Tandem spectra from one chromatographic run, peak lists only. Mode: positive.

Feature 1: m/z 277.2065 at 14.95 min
67.0539, 157
79.0538, 478
81.0682, 207
91.0558, 160
93.0699, 999
95.0848, 228
107.0848, 562
109.0997, 149
121.0986, 234
135.1190, 191

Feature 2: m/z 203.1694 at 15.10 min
93.0699, 306
95.0857, 284
105.0694, 999
107.0850, 282
109.0966, 183
119.0840, 609
121.1012, 193
133.1021, 350
145.1007, 258
147.1171, 767

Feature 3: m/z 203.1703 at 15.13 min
81.0685, 277
91.0544, 546
93.0703, 357
95.0845, 415
105.0687, 999
107.0869, 247
119.0866, 563
133.1012, 288
145.0997, 207
147.1161, 549

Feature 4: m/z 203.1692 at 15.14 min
81.0701, 235
91.0526, 330
93.0706, 244
95.0840, 529
105.0695, 999
107.0868, 223
109.1012, 280
119.0852, 732
133.0997, 428
147.1188, 487

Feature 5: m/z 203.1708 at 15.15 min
81.0714, 299
91.0568, 268
93.0704, 301
95.0843, 697
105.0705, 999
107.0854, 268
109.1018, 296
119.0857, 906
133.1016, 361
147.1172, 720

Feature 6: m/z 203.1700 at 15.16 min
67.0546, 194
81.0693, 242
91.0527, 271
93.0689, 211
95.0856, 511
105.0694, 999
107.0847, 194
119.0862, 630
133.1013, 381
147.1168, 528

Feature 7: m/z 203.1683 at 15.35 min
67.0527, 269
81.0682, 295
91.0538, 321
93.0695, 342
95.0855, 518
105.0692, 999
119.0854, 404
121.0993, 243
133.1001, 314
147.1167, 548

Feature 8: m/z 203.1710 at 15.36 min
67.0536, 218
81.0687, 330
91.0546, 392
95.0845, 378
105.0701, 999
107.0862, 244
109.1002, 299
119.0856, 560
133.1002, 352
147.1175, 499

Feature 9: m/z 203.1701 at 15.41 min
67.0537, 253
81.0691, 325
91.0534, 500
93.0689, 353
95.0855, 480
105.0690, 999
107.0832, 259
119.0859, 608
133.1016, 282
147.1163, 706

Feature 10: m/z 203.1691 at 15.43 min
67.0544, 301
91.0546, 587
93.0700, 280
95.0850, 619
105.0699, 938
107.0859, 256
109.1023, 287
119.0853, 999
133.1011, 361
147.1173, 587

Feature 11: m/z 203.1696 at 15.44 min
67.0542, 230
81.0686, 346
91.0532, 372
95.0856, 570
105.0697, 897
107.0852, 300
109.1008, 286
119.0854, 999
133.1013, 354
147.1162, 505

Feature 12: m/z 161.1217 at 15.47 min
77.0377, 57
79.0500, 39
91.0540, 162
105.0701, 274
107.0845, 45
117.0690, 100
118.0570, 43
119.0840, 999
120.0891, 118
133.1001, 56

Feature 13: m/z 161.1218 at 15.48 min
79.0538, 99
89.0387, 48
91.0533, 278
103.0546, 76
104.0620, 72
105.0700, 267
117.0726, 94
119.0848, 999
120.0852, 80
135.0374, 42

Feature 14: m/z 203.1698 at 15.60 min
81.0691, 392
91.0540, 470
93.0689, 423
95.0853, 712
105.0698, 999
107.0854, 466
109.1015, 386
119.0861, 698
133.1008, 423
147.1169, 571

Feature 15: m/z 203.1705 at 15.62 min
81.0690, 514
91.0538, 635
93.0700, 456
95.0857, 791
105.0695, 999
107.0862, 495
109.1010, 442
119.0858, 732
133.1005, 500
147.1164, 800

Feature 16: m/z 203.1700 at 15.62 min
81.0695, 513
91.0534, 560
93.0698, 438
95.0860, 855
105.0699, 999
107.0853, 475
109.1006, 540
119.0856, 698
133.1010, 489
147.1175, 684

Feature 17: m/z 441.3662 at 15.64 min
81.0694, 146
95.0862, 348
105.0689, 113
109.1000, 250
121.1022, 171
133.1043, 141
147.1179, 497
161.1329, 108
203.1797, 999
204.1809, 142

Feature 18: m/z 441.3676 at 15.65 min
81.0695, 209
95.0861, 344
105.0681, 211
107.0846, 360
109.1005, 457
121.1007, 383
133.1028, 335
147.1171, 848
161.1324, 175
203.1792, 999

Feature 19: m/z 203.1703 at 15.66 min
81.0698, 449
91.0537, 574
93.0692, 444
95.0852, 796
105.0696, 999
107.0854, 458
109.1013, 492
119.0854, 707
133.1016, 519
147.1173, 728

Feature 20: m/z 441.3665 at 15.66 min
95.0861, 406
105.0701, 159
107.0844, 284
109.1000, 366
119.0869, 191
121.1006, 277
133.1015, 292
147.1170, 796
203.1790, 999
204.1830, 228

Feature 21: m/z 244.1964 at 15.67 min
81.0682, 312
93.0692, 385
95.0864, 308
105.0719, 269
107.0862, 282
109.0990, 442
121.0996, 716
133.1019, 326
147.1175, 999
203.1777, 351

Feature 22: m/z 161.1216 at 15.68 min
79.0540, 367
81.0698, 194
91.0539, 521
105.0693, 999
107.0863, 206
117.0688, 223
119.0837, 879
120.0889, 134
131.0869, 162
133.1031, 226

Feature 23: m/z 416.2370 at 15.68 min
95.0865, 219
105.0704, 190
145.1005, 771
159.1158, 246
161.1312, 519
163.0397, 416
163.1484, 271
201.1629, 999
202.1677, 210
219.1735, 435

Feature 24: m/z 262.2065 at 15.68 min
95.0849, 282
107.0863, 191
109.1007, 323
119.0853, 171
121.1016, 201
133.1002, 258
147.1161, 376
161.1331, 180
203.1790, 999
204.1832, 173

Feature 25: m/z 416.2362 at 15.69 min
81.0706, 194
95.0862, 263
145.1013, 806
159.1170, 327
161.1329, 796
163.0413, 204
163.1456, 247
191.1762, 202
201.1651, 999
219.1739, 498

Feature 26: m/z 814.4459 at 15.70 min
145.1012, 34
161.1328, 74
163.1507, 28
201.1631, 347
202.1679, 52
219.1734, 999
220.1785, 165
381.1966, 43
416.2436, 138
417.2506, 64

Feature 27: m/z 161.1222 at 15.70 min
79.0570, 136
81.0678, 205
89.0354, 301
91.0542, 437
93.0704, 221
105.0695, 999
117.0680, 153
119.0853, 931
131.0837, 130
133.1034, 130

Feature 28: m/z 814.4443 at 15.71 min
145.1016, 96
181.0472, 75
191.2019, 28
201.1632, 425
202.1676, 106
219.1739, 999
220.1795, 183
399.2079, 37
416.2397, 195
417.2514, 40

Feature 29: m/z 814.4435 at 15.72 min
145.1018, 92
161.1301, 36
181.0504, 42
201.1629, 362
202.1652, 116
219.1747, 999
220.1767, 147
381.2046, 42
416.2394, 182
417.2484, 48

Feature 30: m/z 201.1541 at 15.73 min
81.0692, 466
91.0536, 559
93.0696, 432
95.0854, 787
105.0695, 999
107.0852, 476
109.1007, 543
119.0853, 751
133.1014, 511
147.1173, 738

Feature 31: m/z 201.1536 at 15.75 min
81.0697, 399
91.0539, 539
93.0703, 398
95.0856, 732
105.0700, 999
107.0849, 411
109.1010, 509
119.0859, 786
133.1008, 529
147.1172, 662

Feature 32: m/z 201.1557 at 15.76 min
81.0691, 472
91.0543, 567
93.0694, 410
95.0858, 772
105.0701, 999
107.0854, 540
109.1009, 399
119.0852, 656
133.1018, 477
147.1165, 721

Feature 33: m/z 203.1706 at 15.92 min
67.0536, 200
81.0695, 328
91.0543, 478
93.0699, 264
95.0857, 374
105.0700, 999
107.0848, 252
119.0853, 584
133.1014, 443
147.1170, 647

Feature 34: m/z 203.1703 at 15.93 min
81.0690, 291
91.0545, 430
93.0694, 235
95.0856, 333
105.0694, 999
107.0849, 233
109.1009, 207
119.0850, 535
133.1013, 400
147.1161, 589

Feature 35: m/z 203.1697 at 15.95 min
81.0696, 261
91.0535, 393
93.0694, 211
95.0857, 289
105.0699, 999
107.0854, 201
109.1009, 195
119.0852, 524
133.1006, 410
147.1173, 518

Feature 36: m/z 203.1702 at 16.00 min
67.0539, 176
81.0690, 264
91.0538, 398
93.0695, 225
95.0851, 297
105.0698, 999
109.1020, 179
119.0851, 494
133.1011, 336
147.1168, 624

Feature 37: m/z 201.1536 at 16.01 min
67.0541, 201
81.0700, 261
91.0542, 442
93.0701, 200
95.0848, 322
105.0697, 999
109.1017, 252
119.0857, 558
133.1018, 304
147.1157, 572

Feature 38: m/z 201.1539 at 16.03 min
81.0692, 252
91.0546, 448
93.0692, 238
95.0853, 356
105.0696, 999
107.0847, 207
109.1008, 277
119.0857, 506
133.1006, 374
147.1172, 573

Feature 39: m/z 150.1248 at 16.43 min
67.0530, 131
77.0383, 400
79.0543, 583
81.0681, 410
91.0545, 713
92.0594, 130
93.0686, 999
105.0693, 199
107.0851, 486
121.1007, 155

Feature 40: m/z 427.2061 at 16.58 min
107.0868, 47
131.0851, 112
145.0311, 42
145.0992, 111
159.1148, 54
163.0388, 999
164.0421, 115
187.1477, 908
188.1525, 130
215.1453, 114

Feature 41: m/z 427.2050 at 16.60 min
105.0728, 49
107.0841, 44
131.0863, 124
145.1018, 148
159.1178, 71
163.0387, 999
164.0424, 123
187.1481, 795
188.1518, 137
215.1404, 182

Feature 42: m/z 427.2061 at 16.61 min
93.0691, 38
105.0673, 49
131.0853, 113
145.1012, 102
159.1144, 60
163.0388, 999
164.0431, 102
187.1480, 789
188.1516, 146
215.1432, 144

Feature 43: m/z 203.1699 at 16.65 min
79.0529, 362
81.0688, 672
93.0698, 862
95.0857, 615
105.0695, 999
107.0850, 587
109.1006, 365
119.0852, 539
121.1003, 457
147.1170, 394

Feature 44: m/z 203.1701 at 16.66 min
67.0548, 346
81.0696, 464
93.0704, 518
95.0852, 643
105.0699, 999
107.0853, 497
109.1003, 359
119.0863, 555
133.1019, 447
147.1171, 603

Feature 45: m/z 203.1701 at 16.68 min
81.0689, 396
91.0540, 333
93.0707, 441
95.0848, 648
105.0702, 999
107.0848, 422
109.1011, 331
119.0852, 771
133.1009, 455
147.1161, 495

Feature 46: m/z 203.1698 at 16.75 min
81.0695, 274
91.0538, 272
93.0693, 342
95.0857, 420
105.0697, 999
107.0847, 256
109.1010, 253
119.0855, 776
133.1008, 354
147.1164, 431

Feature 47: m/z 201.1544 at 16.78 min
81.0692, 253
91.0536, 358
93.0697, 215
95.0855, 442
105.0699, 999
109.1009, 212
119.0855, 804
133.1010, 487
145.1007, 292
147.1170, 492

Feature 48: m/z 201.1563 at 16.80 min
81.0705, 386
91.0538, 341
93.0704, 422
95.0851, 605
105.0705, 979
107.0845, 339
109.1002, 345
119.0853, 999
133.1006, 539
147.1182, 537

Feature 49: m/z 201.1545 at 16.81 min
67.0540, 270
81.0697, 270
93.0705, 324
95.0867, 359
105.0691, 999
107.0850, 274
119.0849, 980
131.0852, 284
133.1019, 372
147.1147, 400

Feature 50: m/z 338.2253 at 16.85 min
95.0845, 358
105.0699, 435
107.0856, 370
117.0684, 659
119.0846, 553
131.0855, 414
133.0988, 433
145.1010, 999
159.1169, 748
201.1607, 764

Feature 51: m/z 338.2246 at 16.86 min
93.0701, 391
95.0867, 364
105.0693, 545
107.0846, 486
117.0694, 520
119.0861, 587
131.0859, 651
145.1010, 999
159.1174, 577
201.1621, 560

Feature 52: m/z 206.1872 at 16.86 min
79.0546, 345
81.0698, 784
91.0533, 263
93.0697, 999
95.0842, 396
107.0854, 900
121.1000, 323
123.1158, 718
135.1176, 250
149.1330, 770

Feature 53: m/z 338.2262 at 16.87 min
93.0699, 252
107.0840, 330
117.0711, 424
119.0846, 525
131.0858, 408
133.1003, 292
145.1012, 999
159.1170, 586
173.1310, 240
201.1634, 529

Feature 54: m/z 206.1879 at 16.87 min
69.0678, 230
79.0553, 293
81.0698, 780
93.0697, 999
95.0856, 334
107.0846, 545
121.1000, 277
123.1156, 628
135.1152, 344
149.1326, 582

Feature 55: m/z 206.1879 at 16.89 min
79.0531, 421
81.0687, 868
91.0537, 316
93.0682, 999
95.0854, 530
107.0853, 863
121.1011, 622
123.1151, 910
135.1156, 364
149.1324, 636

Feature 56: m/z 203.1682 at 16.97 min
81.0679, 476
91.0541, 384
93.0702, 883
95.0851, 533
105.0693, 578
107.0858, 384
109.1021, 267
119.0851, 345
121.1010, 999
147.1157, 282

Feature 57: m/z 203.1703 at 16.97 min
67.0532, 370
81.0694, 634
91.0536, 494
93.0696, 999
95.0866, 462
105.0697, 865
107.0855, 474
119.0856, 541
121.1019, 979
147.1186, 324

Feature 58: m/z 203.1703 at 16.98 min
67.0540, 363
81.0688, 609
91.0536, 412
93.0700, 935
95.0853, 721
105.0687, 796
107.0851, 473
119.0848, 484
121.1006, 999
147.1165, 482

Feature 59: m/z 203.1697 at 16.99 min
81.0691, 639
91.0543, 477
93.0694, 939
95.0854, 853
105.0695, 999
107.0853, 614
109.1011, 501
119.0850, 680
121.1014, 794
147.1164, 457

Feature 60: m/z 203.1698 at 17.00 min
81.0692, 567
91.0548, 481
93.0694, 779
95.0853, 929
105.0695, 999
107.0843, 531
109.1004, 509
119.0849, 893
121.1013, 679
147.1159, 730

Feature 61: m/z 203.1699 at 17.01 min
81.0691, 431
91.0543, 370
93.0695, 576
95.0854, 723
105.0690, 999
107.0858, 532
109.1004, 492
119.0857, 588
121.1007, 491
147.1172, 594

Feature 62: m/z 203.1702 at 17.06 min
81.0690, 502
91.0540, 401
93.0695, 519
95.0848, 783
105.0697, 999
107.0845, 463
109.1009, 419
119.0855, 703
133.1011, 358
147.1167, 644

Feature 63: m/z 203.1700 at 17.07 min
67.0541, 359
81.0691, 474
91.0542, 416
93.0695, 567
95.0852, 743
105.0695, 999
107.0854, 479
109.1018, 471
119.0857, 683
147.1164, 657

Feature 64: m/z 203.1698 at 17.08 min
81.0693, 576
91.0548, 502
93.0691, 600
95.0854, 847
105.0695, 999
107.0853, 532
109.1006, 553
119.0858, 732
133.1010, 416
147.1161, 645

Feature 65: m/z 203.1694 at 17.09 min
81.0690, 424
91.0536, 356
93.0693, 431
95.0852, 706
105.0693, 999
107.0861, 432
109.1006, 406
119.0862, 555
121.1006, 360
147.1165, 519

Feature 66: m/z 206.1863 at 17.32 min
69.0689, 219
79.0543, 229
91.0552, 229
93.0698, 867
95.0842, 200
105.0694, 127
107.0847, 474
109.1033, 130
121.1011, 999
122.1046, 173

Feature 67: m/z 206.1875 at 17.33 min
69.0687, 146
79.0531, 167
81.0703, 327
91.0529, 129
93.0704, 867
95.0843, 282
107.0850, 260
109.1016, 131
121.1016, 999
149.1323, 148

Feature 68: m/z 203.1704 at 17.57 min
67.0541, 304
79.0545, 239
81.0684, 295
93.0695, 364
95.0855, 999
105.0697, 439
107.0828, 331
109.0994, 658
119.0844, 340
147.1152, 394

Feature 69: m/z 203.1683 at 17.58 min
67.0548, 326
81.0704, 524
93.0696, 298
95.0844, 999
105.0699, 342
107.0856, 212
109.1020, 296
119.0844, 341
121.0990, 342
147.1169, 322

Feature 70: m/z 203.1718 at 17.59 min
69.0674, 238
81.0699, 496
93.0689, 403
95.0853, 999
105.0703, 305
109.1004, 260
119.0839, 479
121.0989, 245
133.1015, 319
147.1166, 363

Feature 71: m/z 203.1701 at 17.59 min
67.0535, 490
81.0695, 547
93.0692, 321
95.0857, 999
105.0683, 449
107.0871, 226
109.1010, 576
119.0822, 468
121.1023, 256
147.1169, 290

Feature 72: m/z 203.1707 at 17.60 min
67.0529, 413
81.0695, 422
91.0519, 259
95.0856, 999
105.0698, 632
107.0836, 260
109.1019, 248
119.0852, 591
123.1171, 276
147.1146, 425

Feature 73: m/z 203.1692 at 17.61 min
67.0554, 284
81.0697, 283
93.0693, 259
95.0856, 999
105.0700, 386
107.0862, 320
109.1002, 338
119.0879, 287
121.0988, 290
147.1131, 220

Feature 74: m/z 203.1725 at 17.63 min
67.0550, 255
81.0709, 467
93.0723, 285
95.0851, 999
105.0700, 430
109.1002, 427
119.0848, 267
123.1166, 227
145.0978, 200
147.1171, 296

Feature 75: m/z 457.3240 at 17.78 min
121.0989, 380
153.0925, 278
163.1471, 245
187.1479, 999
189.1628, 605
201.1635, 420
223.1715, 238
393.3201, 479
411.3241, 576
412.3259, 303

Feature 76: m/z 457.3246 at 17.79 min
121.1034, 197
147.1155, 239
153.0921, 243
187.1479, 999
189.1635, 424
201.1642, 350
223.1676, 201
235.1707, 266
393.3109, 415
411.3253, 737

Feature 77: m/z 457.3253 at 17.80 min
153.0920, 276
163.1465, 212
175.1469, 214
177.1641, 174
187.1481, 999
189.1632, 651
201.1637, 453
235.1681, 275
393.3165, 404
411.3262, 603

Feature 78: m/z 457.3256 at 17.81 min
153.0879, 246
163.1478, 287
187.1473, 999
189.1638, 845
201.1634, 466
203.1783, 237
235.1685, 329
393.3156, 499
411.3205, 779
412.3276, 250

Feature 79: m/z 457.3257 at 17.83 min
147.1168, 197
153.0888, 223
187.1460, 999
189.1623, 562
201.1638, 423
203.1770, 239
223.1713, 226
393.3101, 330
411.3248, 593
412.3284, 182

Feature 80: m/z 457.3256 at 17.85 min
149.1341, 147
153.0907, 209
187.1471, 999
188.1517, 169
189.1647, 353
201.1640, 263
229.1905, 154
235.1670, 167
393.3135, 270
411.3247, 652

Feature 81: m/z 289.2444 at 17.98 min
69.0676, 198
79.0544, 165
81.0703, 454
93.0700, 317
95.0846, 999
107.0860, 570
109.1000, 428
121.1005, 464
123.1156, 180
135.1162, 132

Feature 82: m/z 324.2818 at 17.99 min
81.0708, 275
93.0685, 377
95.0862, 999
105.0685, 148
107.0841, 274
109.0995, 452
121.0997, 423
123.1153, 346
135.1178, 147
163.1492, 175

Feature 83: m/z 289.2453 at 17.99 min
67.0540, 234
69.0693, 180
81.0697, 787
93.0689, 256
95.0844, 999
107.0851, 507
109.1009, 434
121.1007, 437
123.1170, 178
135.1161, 155

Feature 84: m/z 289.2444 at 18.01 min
69.0690, 265
81.0694, 689
93.0694, 394
95.0865, 999
97.0983, 212
107.0854, 415
109.1023, 543
121.1012, 471
123.1165, 228
135.1156, 241

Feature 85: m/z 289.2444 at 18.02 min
69.0686, 205
81.0698, 940
82.0729, 177
93.0680, 391
95.0844, 999
107.0844, 482
109.1004, 519
121.0996, 515
123.1165, 242
135.1152, 254

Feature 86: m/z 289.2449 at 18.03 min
67.0531, 252
69.0706, 176
79.0540, 195
81.0692, 799
93.0694, 265
95.0855, 999
107.0856, 353
109.1013, 553
121.0995, 462
123.1196, 205

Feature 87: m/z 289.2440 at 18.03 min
67.0532, 203
69.0697, 138
81.0694, 621
93.0691, 376
95.0847, 999
107.0849, 366
109.1011, 361
121.1012, 272
123.1170, 169
135.1164, 150

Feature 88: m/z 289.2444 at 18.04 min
67.0542, 162
69.0684, 270
81.0695, 666
93.0699, 325
95.0856, 999
107.0859, 388
109.1003, 463
121.1018, 473
123.1172, 231
135.1165, 204

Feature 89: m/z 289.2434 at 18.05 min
67.0528, 150
69.0704, 193
81.0699, 631
93.0686, 415
95.0843, 999
107.0854, 478
109.1043, 280
121.1003, 555
135.1154, 293
149.1349, 153

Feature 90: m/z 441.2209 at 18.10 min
95.0864, 71
145.0306, 106
145.1029, 80
159.1179, 41
177.0554, 999
178.0616, 101
179.0584, 44
187.1470, 551
188.1507, 67
215.1434, 65

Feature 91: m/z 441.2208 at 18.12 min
95.0823, 32
131.0844, 55
145.0291, 63
145.1012, 65
177.0540, 999
178.0565, 115
179.0650, 23
187.1483, 388
188.1500, 62
215.1416, 44

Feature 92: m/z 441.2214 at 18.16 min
117.0389, 46
131.0861, 37
145.0282, 57
145.1014, 89
159.1172, 33
177.0546, 999
178.0622, 76
187.1464, 524
188.1510, 114
215.1460, 55

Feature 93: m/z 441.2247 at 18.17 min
131.0873, 55
145.0324, 80
145.1109, 50
146.1004, 40
159.1144, 48
177.0544, 999
178.0592, 131
187.1466, 469
188.1520, 118
215.1421, 74

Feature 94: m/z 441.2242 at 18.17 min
93.0681, 40
131.0844, 69
145.0310, 75
145.1014, 83
159.1145, 81
177.0545, 999
178.0579, 109
187.1483, 493
188.1507, 95
215.1487, 48

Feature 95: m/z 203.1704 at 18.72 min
79.0533, 256
81.0688, 317
91.0543, 228
93.0699, 242
95.0856, 470
105.0690, 999
107.0842, 237
119.0856, 418
133.0989, 266
147.1189, 324

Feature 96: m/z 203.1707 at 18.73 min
67.0546, 198
91.0547, 558
93.0698, 322
95.0840, 339
105.0692, 999
107.0843, 300
109.1029, 184
119.0866, 435
133.1006, 386
147.1177, 449

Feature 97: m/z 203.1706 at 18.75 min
67.0553, 222
81.0696, 283
91.0551, 342
93.0691, 302
95.0837, 489
105.0703, 999
119.0865, 682
121.1013, 226
133.0996, 312
147.1169, 487

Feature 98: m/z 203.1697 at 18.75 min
67.0530, 215
91.0533, 350
93.0692, 359
95.0854, 532
105.0698, 999
109.1031, 297
119.0856, 582
133.0991, 268
145.1032, 284
147.1185, 515

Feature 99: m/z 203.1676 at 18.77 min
79.0530, 178
81.0686, 246
91.0551, 371
93.0689, 221
95.0864, 336
105.0693, 999
107.0866, 173
119.0875, 352
133.0995, 212
147.1141, 453

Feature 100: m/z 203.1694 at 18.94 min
81.0678, 415
91.0546, 301
93.0710, 306
95.0854, 553
105.0695, 715
107.0850, 329
109.1020, 252
119.0863, 999
133.1020, 262
147.1148, 451

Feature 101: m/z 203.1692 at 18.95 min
81.0695, 216
91.0554, 190
93.0704, 157
95.0852, 473
105.0699, 866
107.0842, 272
109.1022, 286
119.0864, 999
133.0991, 235
147.1159, 335

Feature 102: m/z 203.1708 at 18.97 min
81.0701, 315
91.0534, 349
93.0694, 394
95.0866, 624
105.0705, 942
107.0865, 324
109.1009, 357
119.0866, 999
133.1004, 353
147.1161, 596

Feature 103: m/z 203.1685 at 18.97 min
81.0691, 395
91.0552, 239
93.0699, 274
95.0844, 625
105.0695, 797
107.0836, 357
109.0997, 354
119.0848, 999
133.1007, 295
147.1158, 410

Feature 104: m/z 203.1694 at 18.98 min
67.0522, 204
81.0689, 291
91.0543, 271
95.0851, 563
105.0707, 660
107.0842, 313
109.0999, 332
119.0853, 999
133.1046, 253
147.1144, 307

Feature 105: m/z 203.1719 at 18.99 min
79.0567, 266
81.0706, 262
91.0540, 476
95.0861, 757
105.0693, 999
109.0980, 289
119.0850, 841
121.1008, 240
133.1008, 345
147.1163, 624

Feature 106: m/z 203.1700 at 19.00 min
79.0551, 343
81.0683, 522
91.0539, 512
93.0703, 391
95.0850, 999
105.0696, 829
109.0998, 333
119.0860, 986
133.1022, 398
147.1174, 499

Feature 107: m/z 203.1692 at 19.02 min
79.0535, 590
81.0692, 643
91.0529, 722
93.0684, 817
95.0848, 999
105.0695, 859
107.0844, 550
109.1014, 637
119.0866, 618
147.1157, 748

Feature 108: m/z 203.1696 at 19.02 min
67.0535, 560
79.0534, 551
81.0683, 553
93.0701, 552
95.0857, 795
105.0688, 999
107.0859, 723
109.1030, 605
119.0846, 597
147.1168, 666

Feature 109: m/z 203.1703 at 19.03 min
79.0544, 375
81.0689, 617
91.0538, 625
93.0688, 639
95.0844, 999
105.0689, 696
107.0859, 588
109.1019, 510
119.0848, 538
121.0997, 397

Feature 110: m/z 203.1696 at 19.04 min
67.0537, 628
79.0538, 588
81.0705, 712
91.0539, 742
93.0695, 813
95.0855, 958
105.0699, 999
119.0844, 649
121.1011, 591
147.1157, 771

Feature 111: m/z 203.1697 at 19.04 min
67.0539, 513
81.0691, 619
91.0535, 687
93.0705, 738
95.0853, 999
105.0691, 734
107.0857, 496
121.1007, 472
133.1004, 486
147.1162, 482

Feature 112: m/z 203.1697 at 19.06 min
67.0540, 672
79.0539, 796
81.0692, 753
91.0543, 858
93.0695, 854
95.0857, 999
105.0704, 809
107.0851, 668
121.1016, 636
147.1169, 638

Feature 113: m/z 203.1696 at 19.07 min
79.0530, 662
81.0690, 689
91.0539, 791
93.0695, 723
95.0857, 999
105.0696, 748
107.0851, 593
109.1002, 558
121.0997, 619
147.1184, 649

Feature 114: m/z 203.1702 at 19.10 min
67.0533, 649
79.0531, 693
81.0694, 685
91.0535, 862
93.0693, 767
95.0851, 999
105.0692, 839
107.0851, 795
109.1006, 596
147.1152, 668

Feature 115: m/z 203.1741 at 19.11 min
67.0536, 638
81.0701, 719
91.0543, 702
93.0684, 866
95.0852, 999
105.0697, 893
107.0846, 700
109.0986, 654
119.0862, 690
147.1159, 822

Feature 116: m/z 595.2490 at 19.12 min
133.0995, 56
434.2819, 46
595.2540, 999

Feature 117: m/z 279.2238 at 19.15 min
67.0533, 814
79.0550, 110
81.0697, 999
82.0708, 117
93.0693, 166
95.0848, 596
105.0697, 94
109.1049, 247
119.0851, 133
123.1162, 204

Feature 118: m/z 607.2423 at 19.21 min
219.1087, 541
547.2362, 999
579.2621, 968

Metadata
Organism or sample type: Eremophila ciliata
MS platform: micrOTOF-Q II
Preparation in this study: Leaf material extracted (weight normalised), 50% acetonitrile extract, LC-MS/MS on micrOTOF-Q II, used for feature-based molecular networking.
Phylogenetic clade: h
Setting: southwestern temperate
Material: leaf extract
Study: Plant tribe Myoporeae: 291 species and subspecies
